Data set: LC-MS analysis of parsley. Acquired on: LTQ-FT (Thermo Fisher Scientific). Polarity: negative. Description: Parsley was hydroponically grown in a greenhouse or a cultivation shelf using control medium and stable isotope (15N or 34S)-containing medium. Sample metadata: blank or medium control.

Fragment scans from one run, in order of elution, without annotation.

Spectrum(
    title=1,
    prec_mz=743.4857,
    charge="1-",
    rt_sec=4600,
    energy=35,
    moz=np.array([681.0637, 508.3589, 509.3739, 507.4137, 724.8741, 699.3467, 484.3887, 414.1467, 415.3049, 620.9144, 277.2253, 463.7177, 727.4594]),
    ab=np.array([100, 28, 24, 15, 9, 5, 4, 3, 3, 2, 2, 2, 2])
)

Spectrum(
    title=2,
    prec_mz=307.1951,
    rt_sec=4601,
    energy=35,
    moz=np.array([96.9138, 279.3280, 288.9950, 263.0468, 219.0894, 248.9991, 267.1030, 261.0871, 222.9935, 186.8480, 269.8544, 259.1465, 250.8600, 226.0248, 252.2881, 246.2697, 255.0868]),
    ab=np.array([100, 26, 25, 23, 9, 8, 6, 4, 4, 4, 4, 3, 3, 3, 3, 2, 2])
)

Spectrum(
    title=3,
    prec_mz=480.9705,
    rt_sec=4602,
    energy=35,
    moz=np.array([280.9999, 331.0784, 437.4464, 169.0427, 463.3883, 349.2231, 218.9982, 435.1476, 464.4931, 444.2225, 435.9379, 417.2340, 421.3513, 231.2151, 445.3130, 259.7656, 177.1842, 377.2921, 392.1155, 423.5074, 461.4478, 453.2692, 245.0383, 180.8646, 324.9751, 315.3717, 412.0674, 247.1194]),
    ab=np.array([100, 72, 63, 37, 36, 31, 31, 27, 22, 22, 19, 17, 16, 14, 14, 13, 13, 13, 13, 13, 12, 12, 12, 11, 10, 10, 9, 8])
)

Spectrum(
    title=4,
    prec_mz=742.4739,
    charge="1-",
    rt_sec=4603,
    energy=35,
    moz=np.array([505.2901, 506.3516, 412.3456, 695.9660, 278.3355, 487.3980, 723.9651, 698.5702, 722.8000, 355.2043, 650.8192, 444.2075, 433.9669]),
    ab=np.array([100, 76, 16, 9, 5, 4, 4, 4, 4, 3, 2, 2, 2])
)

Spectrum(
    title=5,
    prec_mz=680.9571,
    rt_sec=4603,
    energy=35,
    moz=np.array([481.2929, 218.9317, 654.2681, 634.3438, 663.7691, 662.6666, 453.0928, 531.0811, 623.5568, 430.9667, 640.8677, 381.0213, 635.4255, 529.3611, 563.2128, 621.5008, 377.4653, 637.0995, 601.6751, 636.4302, 650.5730, 281.0099, 617.5730, 553.1096, 427.1226, 618.2739, 331.0933, 487.2728]),
    ab=np.array([100, 50, 47, 47, 45, 45, 36, 35, 34, 33, 32, 31, 27, 27, 27, 25, 25, 24, 18, 18, 17, 17, 16, 16, 14, 13, 12, 12])
)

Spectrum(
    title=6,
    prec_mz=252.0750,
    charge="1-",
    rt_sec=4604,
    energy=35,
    moz=np.array([224.1989, 209.1084, 208.2481, 233.9381, 194.9632, 109.0256, 222.1371, 232.9105, 98.0374, 223.1484, 140.8365, 182.9137]),
    ab=np.array([100, 92, 69, 40, 28, 25, 24, 22, 19, 15, 15, 10])
)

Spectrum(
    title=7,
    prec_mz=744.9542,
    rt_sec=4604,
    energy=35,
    moz=np.array([508.3386, 507.2876, 681.0311, 280.2771, 279.2138, 277.2933, 509.2886, 488.2493, 256.1841, 253.2163, 414.2149, 700.3201, 415.1984]),
    ab=np.array([100, 62, 58, 8, 7, 6, 5, 4, 3, 3, 2, 2, 2])
)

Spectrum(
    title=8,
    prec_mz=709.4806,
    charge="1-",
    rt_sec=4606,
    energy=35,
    moz=np.array([279.3215, 448.3597, 691.6738, 493.5004, 447.1499, 457.1717, 597.0238, 552.7375, 281.2950]),
    ab=np.array([100, 4, 3, 3, 3, 2, 2, 2, 2])
)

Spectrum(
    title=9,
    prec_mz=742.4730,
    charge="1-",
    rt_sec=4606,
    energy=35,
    moz=np.array([505.3251, 506.3149, 696.3154, 678.0975, 277.3436, 641.0089, 679.9185, 721.9417, 724.9089, 723.8492, 279.2137, 392.9103, 484.5035, 682.2534, 719.9698, 567.5504, 255.2772]),
    ab=np.array([100, 79, 6, 4, 4, 4, 4, 4, 3, 3, 3, 3, 3, 3, 3, 2, 2])
)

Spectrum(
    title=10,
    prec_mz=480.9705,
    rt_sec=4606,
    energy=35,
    moz=np.array([437.2965, 462.4613, 331.0928, 281.0624, 435.4638, 168.8954, 443.2611, 407.2201, 463.4278, 423.4751, 255.0054, 219.1643, 419.2870, 445.0230, 453.2156, 444.3261, 479.1739, 277.2050, 413.3048, 418.4744, 383.4381, 382.3291, 279.1810, 442.2155, 440.9352, 464.1139, 395.1334, 257.2352]),
    ab=np.array([100, 95, 95, 89, 67, 56, 45, 39, 39, 37, 36, 35, 27, 26, 25, 25, 23, 23, 22, 22, 22, 21, 21, 20, 19, 19, 18, 18])
)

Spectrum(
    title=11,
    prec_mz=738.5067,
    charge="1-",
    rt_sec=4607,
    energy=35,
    moz=np.array([279.1614, 631.1163, 720.5292, 536.5502, 469.0371, 693.0635, 635.1158, 476.3047, 494.2045, 458.3742, 693.9521, 718.0826, 674.6872, 628.2490, 402.0373, 415.3954, 676.7960, 355.1809, 719.2574]),
    ab=np.array([100, 23, 17, 8, 8, 7, 6, 6, 5, 5, 4, 4, 4, 4, 3, 3, 3, 2, 2])
)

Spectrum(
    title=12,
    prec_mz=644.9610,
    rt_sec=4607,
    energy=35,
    moz=np.array([581.0406, 609.2715, 626.5981, 625.1430, 576.9722, 601.1284, 599.8901, 510.3541, 598.3112, 584.2311, 500.9009, 627.7584, 587.7291]),
    ab=np.array([100, 5, 4, 4, 4, 4, 3, 3, 3, 3, 3, 2, 2])
)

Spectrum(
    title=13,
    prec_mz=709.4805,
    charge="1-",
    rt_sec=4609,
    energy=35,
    moz=np.array([279.2819, 280.2580, 447.3544, 448.4476, 692.4392, 579.2893, 463.5178, 664.0803, 674.3853, 281.3157, 690.2742, 471.4999, 612.0092]),
    ab=np.array([100, 46, 16, 10, 6, 5, 4, 4, 4, 3, 3, 3, 2])
)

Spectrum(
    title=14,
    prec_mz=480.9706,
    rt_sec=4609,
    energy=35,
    moz=np.array([281.0882, 463.5567, 462.8973, 169.0126, 437.4550, 331.1702, 413.2219, 444.2480, 409.0755, 433.4450, 377.3128, 423.2860, 445.2378, 464.5418, 201.0450, 305.2284, 366.3822, 418.2756, 199.0234, 219.0226, 293.1498, 363.3597, 309.3022, 415.0888, 441.1574, 239.9512, 269.2219, 403.3096]),
    ab=np.array([100, 94, 47, 33, 30, 23, 22, 20, 18, 16, 14, 13, 13, 12, 12, 12, 10, 10, 10, 9, 8, 8, 8, 7, 7, 6, 6, 6])
)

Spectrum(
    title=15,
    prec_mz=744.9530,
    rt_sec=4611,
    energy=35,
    moz=np.array([508.3164, 681.0294, 507.2672, 279.2959, 280.2645, 509.3271, 255.2620, 725.1066, 697.8563, 413.4120, 700.8664, 727.0356, 414.1801, 496.5875, 490.4786]),
    ab=np.array([100, 88, 71, 15, 10, 9, 7, 6, 5, 4, 3, 3, 2, 2, 2])
)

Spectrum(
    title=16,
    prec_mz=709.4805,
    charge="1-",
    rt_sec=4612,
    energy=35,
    moz=np.array([280.3040, 447.2593, 448.4059, 666.0689, 676.3513, 684.0607, 588.4150, 620.0515, 631.3659, 674.6846, 622.7431, 472.9256, 653.7688, 692.8679, 215.9745, 626.3275, 663.5709, 281.3456, 261.3184, 642.2366, 243.2679, 369.3504, 625.6562, 460.2900, 457.3193, 672.2968, 352.4277, 651.0905]),
    ab=np.array([100, 22, 14, 12, 12, 9, 9, 8, 8, 8, 7, 7, 6, 6, 6, 6, 6, 5, 4, 4, 4, 4, 4, 3, 3, 3, 2, 2])
)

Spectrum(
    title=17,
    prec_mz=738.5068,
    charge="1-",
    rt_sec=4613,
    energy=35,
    moz=np.array([670.1633, 720.1350, 630.9330, 441.0543, 701.9025, 642.6736, 408.0843, 458.5452, 566.0235, 476.2288, 728.5908, 718.8380, 673.0833, 700.9771, 280.8890, 588.4285, 568.7880, 524.3821, 675.4346, 355.2393, 614.9586, 548.4792, 311.0992, 660.0550, 690.8063, 406.6663, 670.8654, 484.2165]),
    ab=np.array([100, 93, 48, 47, 45, 45, 42, 28, 28, 25, 25, 20, 19, 18, 17, 15, 15, 13, 13, 13, 12, 12, 12, 12, 11, 10, 10, 9])
)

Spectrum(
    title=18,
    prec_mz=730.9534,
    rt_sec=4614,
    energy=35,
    moz=np.array([713.2697, 381.2366, 668.0368, 667.3001, 599.3701, 462.0881, 256.1777, 449.3856, 640.5787, 652.8072, 422.5029, 671.4178, 280.7763, 477.2802, 559.0677, 698.3532, 502.8968, 527.8219, 684.6141, 319.1147, 398.1768, 484.3602, 493.2826, 581.1280, 688.7364, 702.2868, 496.3834, 331.1638]),
    ab=np.array([100, 34, 30, 30, 29, 25, 24, 23, 22, 19, 19, 15, 14, 13, 12, 12, 12, 12, 11, 10, 9, 9, 9, 9, 8, 7, 7, 7])
)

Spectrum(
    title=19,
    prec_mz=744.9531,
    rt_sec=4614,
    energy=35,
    moz=np.array([508.3232, 681.0011, 507.3181, 280.3271, 255.2999, 724.8983, 509.3102, 414.2499, 726.7301, 415.8514, 281.3140, 278.3270, 464.2180, 701.1120, 698.3365, 577.9476, 227.0970, 277.2654]),
    ab=np.array([100, 75, 74, 16, 8, 6, 6, 3, 3, 3, 3, 3, 2, 2, 2, 2, 2, 2])
)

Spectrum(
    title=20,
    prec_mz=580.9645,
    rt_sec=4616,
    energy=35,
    moz=np.array([331.0651, 562.7311, 281.0749, 431.1159, 268.9332, 537.2494, 485.2729, 513.0598, 545.1478, 521.4274, 534.9207, 483.9078, 410.3021, 381.1166, 469.2799, 173.1579, 355.2150, 462.9720, 508.9489, 520.3796, 478.4771, 397.7272, 501.2205, 489.4229, 467.4983, 317.1226, 563.7070, 539.4218]),
    ab=np.array([100, 88, 82, 58, 47, 44, 37, 32, 28, 27, 24, 23, 22, 20, 19, 18, 18, 17, 15, 15, 15, 13, 13, 12, 11, 11, 10, 10])
)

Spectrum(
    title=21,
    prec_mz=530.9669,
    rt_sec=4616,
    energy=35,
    moz=np.array([280.9361, 331.1179, 512.3980, 486.0663, 471.1224, 381.2314, 494.2295, 513.3017, 511.3266, 401.6839, 268.9892, 515.3613, 219.0619, 487.4235, 484.4344, 271.0616, 495.5013, 344.0316, 284.9532, 401.0112, 434.4623, 278.3026, 435.2675, 241.9558, 480.3105, 468.5668, 283.2596, 168.8147]),
    ab=np.array([100, 99, 60, 51, 45, 41, 37, 34, 32, 29, 25, 24, 21, 21, 20, 20, 18, 17, 17, 16, 16, 15, 15, 15, 14, 12, 11, 11])
)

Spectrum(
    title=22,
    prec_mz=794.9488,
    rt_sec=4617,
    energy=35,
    moz=np.array([731.0435, 748.4828, 775.0152, 776.4597, 730.4263, 464.3911, 279.1733, 495.0685, 751.1776, 514.6144, 548.3203, 581.0820, 454.3538]),
    ab=np.array([100, 48, 9, 8, 4, 4, 3, 3, 3, 3, 2, 2, 2])
)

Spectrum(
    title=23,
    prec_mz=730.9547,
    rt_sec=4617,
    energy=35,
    moz=np.array([711.0899, 720.9948, 684.5104, 713.0520, 431.3050, 609.0933, 481.0570, 469.1927, 517.2277, 686.5898, 381.1210, 419.2411, 495.4456, 355.3805, 393.3611, 437.1803, 685.2137, 281.1417, 425.1748, 667.2197, 603.5950, 353.9783, 529.3206, 477.1332, 475.2529, 669.0008, 391.1407, 573.5430]),
    ab=np.array([100, 71, 55, 52, 46, 45, 45, 43, 41, 36, 33, 30, 29, 27, 23, 23, 21, 21, 20, 20, 17, 15, 14, 14, 13, 12, 12, 10])
)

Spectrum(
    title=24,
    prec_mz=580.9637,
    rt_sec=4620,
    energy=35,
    moz=np.array([331.0147, 562.2158, 169.1435, 219.0259, 380.9052, 221.8487, 535.2083, 281.0773, 521.4744, 544.5256, 280.0952, 481.3224, 393.3605, 536.3010, 484.5554, 563.4350, 371.2747, 493.1026, 550.6538, 431.2510, 545.7031, 186.0528, 319.1396, 542.5511, 346.3221, 223.0505, 479.3882, 387.2108]),
    ab=np.array([100, 78, 53, 47, 43, 42, 38, 31, 26, 24, 20, 19, 19, 18, 17, 17, 16, 15, 15, 15, 15, 14, 14, 14, 13, 12, 12, 11])
)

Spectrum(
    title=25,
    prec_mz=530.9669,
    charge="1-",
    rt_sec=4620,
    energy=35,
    moz=np.array([512.5838, 281.1198, 381.0366, 168.9258, 494.1928, 513.4852, 511.2087, 330.9168, 515.3150, 461.5618, 495.3384, 434.3881, 485.2199, 491.1204, 471.3611, 395.2563, 439.2005, 483.2996, 496.2849, 472.9820, 400.8893, 442.1342, 201.0727, 268.9575, 219.0507, 468.2500, 433.0262, 500.1478]),
    ab=np.array([100, 89, 52, 49, 39, 35, 32, 32, 31, 31, 28, 22, 20, 19, 19, 17, 16, 15, 14, 14, 14, 14, 14, 14, 13, 11, 11, 10])
)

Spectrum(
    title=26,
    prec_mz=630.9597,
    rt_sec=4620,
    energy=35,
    moz=np.array([331.1728, 584.3898, 431.0489, 587.4770, 485.0854, 439.7215, 219.1219, 526.6491, 332.2686, 586.3715, 595.4667, 601.0987, 572.8381, 612.4470, 504.2426, 594.3632, 289.1809, 593.4972, 391.0541, 353.3410, 540.4321, 602.5524, 456.5201, 610.9987, 369.1064, 603.8886, 441.1686]),
    ab=np.array([100, 70, 57, 55, 53, 51, 50, 37, 32, 29, 29, 26, 24, 22, 21, 21, 19, 19, 19, 17, 15, 14, 13, 13, 10, 9, 8])
)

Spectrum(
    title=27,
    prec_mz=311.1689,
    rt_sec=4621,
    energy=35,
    moz=np.array([183.0358, 293.2780, 247.1478, 267.2564, 197.0888, 197.9911, 183.9898, 294.9977, 275.0647, 249.1057, 252.9529, 248.0690, 155.1786, 291.2398, 126.9442, 152.9715, 243.1282, 137.0070, 251.2429]),
    ab=np.array([100, 60, 19, 16, 16, 15, 13, 9, 7, 6, 5, 4, 4, 3, 3, 2, 2, 2, 2])
)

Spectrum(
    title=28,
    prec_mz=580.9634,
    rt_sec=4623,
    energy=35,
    moz=np.array([281.0966, 537.4155, 269.0868, 331.1198, 380.8651, 534.1859, 513.1396, 545.2829, 518.9628, 445.1180, 563.2336, 485.1934, 535.2900, 519.7374, 561.0850, 483.3753, 564.0388, 562.0790, 422.7593, 374.1949, 231.1320, 219.0502, 521.2394, 359.0280, 507.2642, 431.1086, 499.5620, 357.2549]),
    ab=np.array([100, 55, 50, 42, 38, 32, 32, 18, 18, 16, 14, 12, 12, 11, 11, 11, 10, 10, 9, 9, 8, 8, 7, 7, 7, 6, 6, 6])
)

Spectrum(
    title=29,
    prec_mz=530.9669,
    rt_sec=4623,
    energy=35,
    moz=np.array([330.9839, 512.4152, 281.0517, 494.1374, 513.2388, 485.4263, 497.5483, 486.9239, 471.5238, 332.0771, 269.0321, 483.9807, 381.1672, 514.2662, 434.3337, 473.1662, 435.1948, 492.0847, 459.2893, 491.2822, 479.4658, 281.9313, 187.0715, 415.3518, 481.4625, 495.4067, 511.0885, 453.7806]),
    ab=np.array([100, 93, 75, 51, 49, 48, 37, 36, 33, 31, 29, 28, 27, 25, 24, 24, 23, 17, 14, 13, 10, 9, 8, 8, 7, 7, 7, 6])
)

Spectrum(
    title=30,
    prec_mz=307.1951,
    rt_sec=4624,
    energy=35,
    moz=np.array([96.9586, 289.2265, 153.0044, 262.7293, 240.9049, 159.1773, 258.9154, 231.0505, 263.9118, 223.0293, 270.9882, 261.0623, 280.9274, 205.0835, 279.3111, 146.0878, 218.8881, 236.8415]),
    ab=np.array([100, 50, 13, 9, 8, 8, 7, 6, 5, 4, 4, 4, 3, 3, 3, 3, 3, 2])
)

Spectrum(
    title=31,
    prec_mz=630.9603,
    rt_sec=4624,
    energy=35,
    moz=np.array([584.6982, 281.0380, 612.1893, 381.1406, 591.0648, 331.0180, 369.3129, 543.6285, 589.4022, 327.3660, 570.3592, 585.4235, 592.0679, 319.0911, 602.1718, 457.4979, 625.0707, 430.7552, 586.8095, 571.2936, 285.3302, 611.0999, 481.1216]),
    ab=np.array([100, 52, 51, 40, 39, 24, 17, 15, 15, 15, 13, 13, 12, 11, 10, 8, 8, 7, 7, 7, 7, 6, 6])
)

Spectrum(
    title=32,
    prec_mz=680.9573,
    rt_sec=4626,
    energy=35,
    moz=np.array([381.1191, 279.1224, 331.0684, 635.1022, 370.6878, 645.2980, 634.4385, 636.5806, 531.1602, 661.9830, 477.3961, 660.7749, 592.3701, 281.1779, 662.9601, 664.0128, 550.9821, 676.2491, 611.8584, 349.1405, 601.7232, 305.0878, 536.1456, 641.0711, 481.2202, 335.1550, 430.9914, 589.2559]),
    ab=np.array([100, 57, 57, 50, 48, 42, 42, 36, 36, 32, 22, 21, 21, 20, 19, 18, 18, 18, 18, 14, 14, 13, 13, 13, 12, 12, 11, 11])
)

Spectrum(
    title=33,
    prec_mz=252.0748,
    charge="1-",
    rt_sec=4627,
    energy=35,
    moz=np.array([208.1291, 209.2246, 181.1624, 167.1838, 134.9981, 211.0341, 234.2962, 155.0842, 223.2178, 102.9798, 233.0400, 236.1667, 222.0865, 224.2156, 195.0756, 194.1840]),
    ab=np.array([100, 64, 57, 31, 31, 28, 27, 23, 22, 19, 13, 12, 11, 11, 8, 7])
)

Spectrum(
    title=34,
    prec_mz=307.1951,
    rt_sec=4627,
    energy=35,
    moz=np.array([96.9117, 263.2194, 289.0001, 279.2285, 138.9531, 245.0387, 292.2134, 235.1106, 264.0532, 218.9696, 289.9357, 150.9203, 231.1395]),
    ab=np.array([100, 17, 15, 9, 6, 4, 4, 3, 3, 3, 3, 2, 2])
)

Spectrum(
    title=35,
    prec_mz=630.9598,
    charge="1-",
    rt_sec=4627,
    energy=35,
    moz=np.array([612.5175, 585.2350, 609.5021, 330.9313, 380.8767, 613.5237, 534.0844, 314.2834, 481.1996, 431.2354, 567.4028, 487.3790, 218.9750, 529.1735, 602.7605, 281.0662, 562.9567, 614.3946, 446.4631, 231.1539, 543.6394, 594.4067, 319.1068, 570.3143, 236.9929, 615.2608, 457.2202, 573.3455]),
    ab=np.array([100, 99, 68, 66, 65, 62, 62, 53, 50, 49, 47, 45, 42, 42, 41, 38, 35, 30, 30, 28, 26, 25, 23, 21, 20, 20, 20, 18])
)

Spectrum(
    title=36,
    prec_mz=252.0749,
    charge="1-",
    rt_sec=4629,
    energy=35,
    moz=np.array([208.0566, 233.2761, 208.9954, 224.1024, 174.1564, 234.2871, 223.0410, 180.9789, 182.0644, 163.8027, 179.9446, 195.2477]),
    ab=np.array([100, 63, 56, 53, 18, 15, 15, 12, 10, 8, 8, 8])
)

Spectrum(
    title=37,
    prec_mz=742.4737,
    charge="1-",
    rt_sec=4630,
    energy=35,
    moz=np.array([505.2474, 506.3234, 277.2469, 696.2011, 697.5847, 278.2482, 733.7288, 706.6961, 732.8657, 723.9919, 414.1195, 411.1879, 722.2764, 673.9274, 724.8721]),
    ab=np.array([100, 78, 17, 12, 7, 5, 4, 4, 3, 3, 3, 3, 3, 3, 2])
)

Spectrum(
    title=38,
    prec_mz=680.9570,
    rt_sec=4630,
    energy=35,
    moz=np.array([331.1354, 637.5008, 281.0841, 381.2635, 230.8694, 571.9030, 431.3434, 319.1866, 600.6379, 585.2983, 251.2628, 553.3499, 491.0355, 481.0214, 576.5849, 560.6595, 346.1823, 568.6231, 645.4595, 630.5610, 400.0335, 612.7772, 663.0523, 445.5103, 620.5195, 531.8323, 635.4078, 634.4266]),
    ab=np.array([100, 100, 73, 62, 50, 44, 40, 29, 26, 25, 24, 23, 21, 19, 19, 18, 18, 18, 18, 16, 15, 15, 15, 14, 14, 13, 12, 12])
)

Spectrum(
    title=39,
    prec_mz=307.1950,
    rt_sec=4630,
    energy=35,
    moz=np.array([96.8965, 260.9113, 279.2635, 247.2871, 233.1479, 250.1360, 222.9697, 265.0758, 208.9565, 289.2240, 287.1162, 103.8784, 258.2222, 111.0790, 148.9916, 175.1552, 271.1745, 244.9591, 167.0549]),
    ab=np.array([100, 12, 10, 8, 7, 7, 6, 6, 6, 6, 5, 4, 3, 3, 3, 3, 3, 3, 2])
)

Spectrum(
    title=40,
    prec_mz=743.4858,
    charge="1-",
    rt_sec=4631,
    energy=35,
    moz=np.array([681.1268, 508.3112, 507.2482, 509.4589, 701.4291, 279.2754, 699.7141, 277.1670, 255.3141, 281.2886, 725.2258, 725.9865, 699.0398]),
    ab=np.array([100, 19, 17, 14, 5, 4, 4, 3, 3, 3, 2, 2, 2])
)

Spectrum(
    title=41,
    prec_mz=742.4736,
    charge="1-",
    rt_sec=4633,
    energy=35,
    moz=np.array([505.3126, 506.2908, 696.4164, 488.0371, 724.5940, 697.0217, 710.9291, 276.7148, 651.5908, 293.0641, 639.8199, 705.9236, 412.4462, 637.2447, 667.7557, 610.3467, 659.7733, 641.8877]),
    ab=np.array([100, 72, 4, 4, 4, 3, 3, 3, 3, 3, 3, 3, 3, 3, 3, 2, 2, 2])
)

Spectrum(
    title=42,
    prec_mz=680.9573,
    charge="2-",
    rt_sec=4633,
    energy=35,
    moz=np.array([627.5947, 431.1180, 658.8749, 219.1979, 662.1390, 637.6657, 652.9775, 417.3435, 279.0945, 534.3939, 343.2395, 544.6881, 281.0846, 645.0531, 381.1205, 447.4479, 613.2931, 618.4853, 644.2541, 617.2959, 596.5767, 367.5985, 700.7802, 260.8152, 597.3820, 608.6033, 739.7078, 252.3508]),
    ab=np.array([100, 76, 52, 46, 44, 41, 41, 38, 32, 30, 30, 27, 25, 25, 24, 23, 23, 22, 19, 17, 17, 16, 16, 15, 15, 14, 14, 14])
)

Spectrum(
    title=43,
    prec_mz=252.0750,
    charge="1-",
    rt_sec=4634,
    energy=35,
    moz=np.array([224.0369, 201.9147, 209.0126, 207.1976, 221.8945, 209.8717, 236.2753, 98.9753, 237.1384, 132.9159, 205.9238, 230.2683]),
    ab=np.array([100, 65, 59, 57, 36, 30, 22, 21, 17, 13, 11, 9])
)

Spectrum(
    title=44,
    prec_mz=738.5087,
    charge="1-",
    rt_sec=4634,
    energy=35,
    moz=np.array([279.2208, 630.9471, 613.9339, 718.8189, 585.9620, 694.0374, 465.2267, 476.1688, 611.9338, 670.0258, 692.3539, 717.5997, 402.1016, 618.1389]),
    ab=np.array([100, 37, 9, 9, 9, 8, 8, 6, 6, 6, 3, 3, 2, 2])
)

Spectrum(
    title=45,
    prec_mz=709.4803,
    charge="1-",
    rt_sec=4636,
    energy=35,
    moz=np.array([279.2968, 280.3325, 448.2907, 447.2683, 664.2137, 674.2608, 669.6913, 668.1627, 626.3826, 650.4836]),
    ab=np.array([100, 48, 8, 8, 6, 5, 2, 2, 2, 2])
)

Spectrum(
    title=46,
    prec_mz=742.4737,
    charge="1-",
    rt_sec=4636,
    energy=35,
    moz=np.array([505.2840, 506.3116, 277.2558, 278.2620, 724.6830, 723.9674, 696.2367, 504.0059, 701.5991, 706.5398, 413.2386, 412.2857]),
    ab=np.array([100, 56, 14, 5, 5, 4, 3, 3, 3, 2, 2, 2])
)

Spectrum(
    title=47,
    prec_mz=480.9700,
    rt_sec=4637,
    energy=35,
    moz=np.array([463.2351, 331.1348, 281.0629, 435.3421, 437.2675, 168.9973, 462.1106, 219.1407, 434.4868, 420.7843, 419.1653, 465.5523, 365.2711, 245.0593, 461.3529, 422.9566, 307.1028, 443.6792, 479.3791, 445.1643, 423.7031, 320.9698, 270.2124, 304.3534, 213.0776, 447.4738, 231.0405, 341.3729]),
    ab=np.array([100, 96, 90, 47, 38, 37, 37, 27, 26, 24, 20, 20, 19, 18, 16, 16, 15, 13, 13, 13, 12, 12, 12, 12, 11, 10, 10, 10])
)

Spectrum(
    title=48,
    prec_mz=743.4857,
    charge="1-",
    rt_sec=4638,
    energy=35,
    moz=np.array([680.9376, 508.4791, 509.3815, 279.3346, 507.4066, 727.3070, 416.4385, 280.3414, 725.1270, 255.3143, 699.4545]),
    ab=np.array([100, 23, 11, 7, 6, 4, 2, 2, 2, 2, 2])
)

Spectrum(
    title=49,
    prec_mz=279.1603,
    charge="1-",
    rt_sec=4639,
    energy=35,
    moz=np.array([207.1656, 178.0108, 235.2418, 222.0788, 137.0177, 261.1713, 263.1673, 259.0284, 217.1235, 150.0249, 219.1708, 237.0359, 251.1700]),
    ab=np.array([100, 93, 91, 67, 15, 7, 6, 6, 5, 3, 2, 2, 2])
)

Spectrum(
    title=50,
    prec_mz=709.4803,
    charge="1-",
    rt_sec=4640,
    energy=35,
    moz=np.array([279.2202, 280.2805, 447.3916, 448.2973, 429.4280, 692.5064, 281.1775, 691.0938, 642.6161]),
    ab=np.array([100, 37, 12, 7, 5, 4, 4, 2, 2])
)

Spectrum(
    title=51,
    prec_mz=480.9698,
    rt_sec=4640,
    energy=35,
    moz=np.array([281.0338, 437.4875, 331.1277, 463.2486, 168.9390, 462.5123, 435.7543, 241.7616, 445.1371, 423.9390, 464.1242, 412.1198, 325.0031, 323.3147, 465.4407, 225.0979, 218.9523, 444.1516, 268.9284, 422.1169, 423.2389, 401.0910, 381.3506, 383.3613, 477.1225, 182.9187, 409.3893, 245.0527]),
    ab=np.array([100, 48, 48, 44, 33, 27, 24, 21, 17, 15, 15, 15, 13, 13, 12, 11, 11, 11, 9, 9, 8, 7, 7, 6, 6, 6, 6, 5])
)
